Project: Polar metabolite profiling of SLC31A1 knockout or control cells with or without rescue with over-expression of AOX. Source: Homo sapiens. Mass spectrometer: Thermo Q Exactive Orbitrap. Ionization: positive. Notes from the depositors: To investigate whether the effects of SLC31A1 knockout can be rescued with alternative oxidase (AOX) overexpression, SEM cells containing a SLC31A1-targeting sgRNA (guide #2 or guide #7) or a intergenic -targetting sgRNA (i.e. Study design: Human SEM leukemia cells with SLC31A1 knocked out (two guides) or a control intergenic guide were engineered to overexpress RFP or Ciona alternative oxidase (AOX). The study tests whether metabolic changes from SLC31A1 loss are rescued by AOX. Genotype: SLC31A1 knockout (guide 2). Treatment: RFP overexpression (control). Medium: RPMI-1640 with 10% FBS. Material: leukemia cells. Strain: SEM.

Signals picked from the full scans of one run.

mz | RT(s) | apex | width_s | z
390.102 | 530 | 1.3e5 | 38 | -
146.045 | 530 | 1.2e5 | 34 | -
470.075 | 530 | 9.7e4 | 9 | -
101.017 | 530 | 8.9e4 | 37 | -
199.021 | 532 | 4.1e5 | 19 | -
144.982 | 532 | 3.3e5 | 50 | -
98.984 | 532 | 2.8e5 | 12 | -
405.099 | 532 | 2.6e5 | 38 | -
347.096 | 532 | 2.4e5 | 46 | -
400.143 | 532 | 2.1e5 | 28 | -
92.016 | 532 | 2.0e5 | 13 | -
248.035 | 532 | 2.0e5 | 15 | -
584.067 | 532 | 1.9e5 | 9 | -
156.029 | 532 | 1.9e5 | 27 | -
611.082 | 532 | 1.8e5 | 12 | -
598.098 | 532 | 1.3e5 | 9 | -
112.023 | 532 | 1.3e5 | 12 | -
316.059 | 532 | 1.2e5 | 9 | -
458.086 | 532 | 1.2e5 | 25 | -
559.156 | 532 | 1.1e5 | 9 | -
365.081 | 532 | 1.1e5 | 25 | -
155.034 | 532 | 8.2e4 | 9 | -
375.039 | 533 | 3.8e5 | 25 | -
72.081 | 533 | 3.7e5 | 15 | -
288.069 | 533 | 3.7e5 | 18 | -
329.145 | 533 | 3.6e5 | 16 | -
97.026 | 533 | 3.4e5 | 12 | -
399.011 | 533 | 3.4e5 | 24 | -
95.013 | 533 | 2.9e5 | 19 | -
218.066 | 533 | 2.6e5 | 35 | -
87.016 | 533 | 1.9e5 | 12 | -
373.036 | 533 | 1.7e5 | 13 | -
137.059 | 533 | 1.6e5 | 12 | -
243.049 | 533 | 1.5e5 | 16 | -
398.016 | 533 | 1.4e5 | 15 | -
442.117 | 533 | 1.3e5 | 13 | -
430.063 | 533 | 1.2e5 | 27 | -
119.035 | 533 | 1.2e5 | 9 | -
610.060 | 533 | 1.0e5 | 9 | -
551.074 | 533 | 1.0e5 | 19 | -
